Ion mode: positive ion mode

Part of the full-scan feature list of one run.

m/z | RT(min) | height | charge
816.540 | 0.82 | 8.1e1 | -
147.077 | 0.83 | 5.9e2 | -
184.072 | 0.83 | 1.8e2 | -
310.813 | 0.83 | 1.8e2 | -
130.049 | 0.85 | 5.0e2 | -
258.103 | 0.85 | 1.6e2 | -
148.058 | 0.85 | 6.8e2 | -
104.075 | 0.85 | 2.6e2 | -
102.060 | 0.85 | 1.5e2 | -
186.018 | 0.85 | 8.0e1 | -
219.023 | 0.88 | 2.4e2 | 1
203.049 | 0.88 | 1.1e2 | -
455.089 | 0.89 | 1.1e3 | 1
138.056 | 0.91 | 3.2e2 | -
263.008 | 0.92 | 5.5e2 | -
116.074 | 0.92 | 3.3e2 | -
147.075 | 0.92 | 1.2e2 | -
129.059 | 0.92 | 9.4e1 | -
111.048 | 0.92 | 9.3e1 | -
161.094 | 0.92 | 8.3e1 | -
157.050 | 0.92 | 7.2e1 | -
148.062 | 0.93 | 2.4e2 | -
489.164 | 0.93 | 1.0e2 | -
543.095 | 0.94 | 1.1e3 | 1
325.097 | 0.94 | 9.0e2 | -
365.087 | 0.94 | 5.4e2 | -
335.050 | 0.94 | 4.2e2 | -
343.110 | 0.94 | 4.0e2 | -
705.133 | 0.94 | 3.7e2 | 1
289.082 | 0.94 | 1.7e2 | -
361.121 | 0.94 | 1.4e2 | -
652.183 | 0.94 | 7.3e1 | -
259.075 | 0.94 | 7.1e1 | -
127.040 | 0.95 | 4.2e2 | -
276.109 | 0.95 | 2.8e2 | -
145.051 | 0.95 | 2.7e2 | -
505.141 | 0.95 | 2.3e2 | -
685.193 | 0.95 | 1.8e2 | -
163.061 | 0.95 | 1.7e2 | -
523.157 | 0.95 | 1.5e2 | -
123.059 | 0.95 | 1.3e2 | -
432.150 | 0.95 | 8.3e1 | -
109.033 | 0.95 | 7.6e1 | -
348.054 | 0.96 | 7.1e2 | 1
707.168 | 0.96 | 1.2e2 | -
712.150 | 0.96 | 1.1e2 | 2
261.030 | 0.96 | 1.0e2 | -
783.156 | 0.96 | 9.5e1 | -
883.185 | 0.96 | 9.1e1 | 2
514.099 | 0.96 | 6.9e1 | -
136.064 | 0.96 | 6.6e1 | -
381.047 | 0.96 | 2.8e3 | -
382.060 | 0.96 | 8.0e2 | -
383.060 | 0.96 | 6.2e2 | -
738.098 | 0.96 | 1.9e2 | 1
476.132 | 0.96 | 1.0e2 | -
712.141 | 0.96 | 1.0e2 | 2
1407.303 | 0.96 | 9.4e1 | -
541.105 | 0.96 | 8.7e1 | 2
723.142 | 0.97 | 3.0e2 | 1
490.148 | 0.97 | 2.1e2 | -
1065.221 | 0.97 | 1.2e2 | -
279.041 | 0.97 | 8.5e1 | -
558.054 | 0.97 | 8.2e1 | -
448.147 | 0.97 | 6.6e1 | -
503.174 | 0.98 | 7.3e1 | -
396.015 | 0.99 | 9.0e1 | -
247.038 | 0.99 | 7.4e1 | -
460.180 | 1.01 | 1.1e2 | -
118.091 | 1.01 | 7.9e1 | -
275.985 | 1.03 | 6.8e1 | -
118.090 | 1.29 | 9.8e1 | -
348.052 | 1.30 | 9.0e2 | 1
277.023 | 1.30 | 1.1e2 | -
364.049 | 1.31 | 7.5e1 | -
161.092 | 1.32 | 7.2e1 | -
169.015 | 1.36 | 6.6e1 | -
150.060 | 1.42 | 1.7e2 | 1
133.036 | 1.42 | 9.4e1 | -
462.952 | 1.46 | 1.4e2 | 1
141.020 | 1.46 | 6.9e1 | -
169.012 | 1.47 | 2.6e2 | -
337.072 | 1.47 | 2.5e2 | -
449.950 | 1.47 | 8.9e1 | -
125.025 | 1.47 | 7.6e1 | -
337.580 | 1.47 | 7.4e1 | -
222.056 | 1.47 | 7.0e1 | -
242.986 | 1.48 | 1.1e2 | -
113.029 | 1.48 | 6.8e1 | -
139.005 | 1.49 | 1.4e2 | -
408.995 | 1.49 | 6.8e1 | -
129.022 | 1.50 | 1.3e2 | -
437.955 | 1.50 | 1.1e2 | -
141.962 | 1.63 | 6.6e1 | -
123.047 | 1.64 | 2.3e2 | 1
165.054 | 1.64 | 2.3e2 | -
322.071 | 1.66 | 1.4e2 | 2
332.122 | 1.83 | 1.3e2 | -
113.038 | 1.83 | 7.4e1 | -
182.078 | 1.87 | 4.8e2 | 1
165.053 | 1.87 | 3.3e2 | -
484.087 | 1.87 | 1.6e2 | -
613.119 | 1.88 | 3.9e2 | 1
136.079 | 1.88 | 1.8e2 | -
307.571 | 1.88 | 1.6e2 | -
355.061 | 1.88 | 9.4e1 | -
130.054 | 1.88 | 7.4e1 | -
307.066 | 1.89 | 4.4e2 | 1
101.027 | 1.89 | 1.3e2 | -
348.058 | 1.95 | 3.0e2 | -
132.105 | 1.95 | 2.4e2 | 1
269.099 | 1.98 | 4.6e2 | 1
136.064 | 1.98 | 3.6e2 | -
132.104 | 2.04 | 3.8e2 | 1
152.061 | 2.05 | 1.2e2 | -
158.963 | 2.16 | 7.3e1 | 1
229.151 | 2.16 | 8.7e1 | -
229.148 | 2.17 | 7.4e1 | -
166.083 | 2.55 | 5.6e2 | -
120.083 | 2.55 | 4.6e2 | 1
158.963 | 2.60 | 7.7e1 | -
384.100 | 2.65 | 8.6e1 | -
220.113 | 2.71 | 3.1e2 | -
404.129 | 2.71 | 8.3e1 | -
219.132 | 2.74 | 1.2e2 | -
219.046 | 2.85 | 1.8e2 | -
474.146 | 2.93 | 2.9e2 | 1
319.126 | 2.93 | 7.3e1 | -
501.090 | 3.05 | 1.0e2 | 1
158.964 | 3.09 | 9.1e1 | -
448.169 | 3.14 | 3.3e2 | 1
188.069 | 3.20 | 2.8e2 | 1
205.092 | 3.20 | 1.2e2 | -
561.208 | 3.26 | 1.8e2 | 1
158.963 | 3.31 | 9.2e1 | -
231.166 | 3.35 | 1.4e2 | -
581.106 | 3.60 | 4.3e3 | 1
580.101 | 3.61 | 9.9e1 | -
1161.187 | 3.61 | 7.9e1 | -
608.065 | 3.61 | 7.4e1 | -
436.152 | 3.62 | 8.4e1 | -
449.081 | 3.66 | 8.1e1 | -
467.091 | 3.67 | 8.3e1 | -
113.969 | 3.71 | 6.8e1 | -
595.126 | 3.78 | 2.2e2 | -
580.100 | 3.81 | 8.5e1 | -
406.145 | 3.83 | 1.1e2 | -
408.160 | 3.85 | 1.1e2 | -
581.107 | 3.86 | 3.8e3 | 1
245.179 | 3.86 | 1.1e2 | -
563.103 | 3.86 | 1.1e2 | -
565.112 | 3.89 | 4.2e3 | 1
547.110 | 3.89 | 1.2e2 | -
612.125 | 3.92 | 3.8e3 | 1
449.086 | 3.92 | 3.1e2 | -
664.027 | 3.92 | 1.8e2 | -
643.107 | 3.92 | 1.7e2 | 1
665.031 | 3.92 | 1.6e2 | -
1274.116 | 3.92 | 1.2e2 | -
633.093 | 3.92 | 8.4e1 | -
1831.301 | 3.92 | 7.2e1 | -
610.111 | 3.93 | 2.4e2 | -
595.124 | 4.00 | 2.9e2 | 1
337.041 | 4.01 | 7.6e1 | -
565.113 | 4.06 | 3.0e3 | 1
245.180 | 4.06 | 1.1e2 | -
547.108 | 4.06 | 7.7e1 | -
727.148 | 4.08 | 8.6e1 | -
701.042 | 4.08 | 6.9e1 | -
340.057 | 4.08 | 6.9e2 | 1
729.999 | 4.08 | 1.7e2 | 1
1068.030 | 4.08 | 1.0e2 | 1
787.175 | 4.08 | 1.0e2 | -
433.996 | 4.08 | 9.6e1 | -
449.075 | 4.12 | 2.3e3 | -
450.086 | 4.12 | 7.6e2 | -
448.071 | 4.13 | 1.1e2 | -
566.120 | 4.16 | 1.7e3 | 1
547.109 | 4.16 | 1.7e2 | 1
587.094 | 4.16 | 7.4e1 | -
236.175 | 4.25 | 3.4e2 | -
649.039 | 4.28 | 2.0e2 | 1
1243.128 | 4.28 | 1.7e2 | 1
596.130 | 4.29 | 4.5e3 | 1
433.090 | 4.29 | 4.8e2 | 1
617.107 | 4.29 | 1.3e2 | 1
648.031 | 4.30 | 2.3e2 | -
481.203 | 4.33 | 8.7e1 | -
480.194 | 4.34 | 3.9e2 | -
757.138 | 4.39 | 5.6e3 | 1
565.120 | 4.39 | 2.1e2 | 1
756.132 | 4.39 | 6.9e1 | -
626.138 | 4.41 | 4.6e3 | 1
787.147 | 4.41 | 2.7e3 | 1
482.207 | 4.41 | 1.8e2 | -
647.119 | 4.41 | 1.1e2 | 1
1302.150 | 4.41 | 1.1e2 | 1
463.096 | 4.42 | 2.4e2 | 1
678.039 | 4.42 | 2.1e2 | -
681.081 | 4.43 | 9.6e1 | -
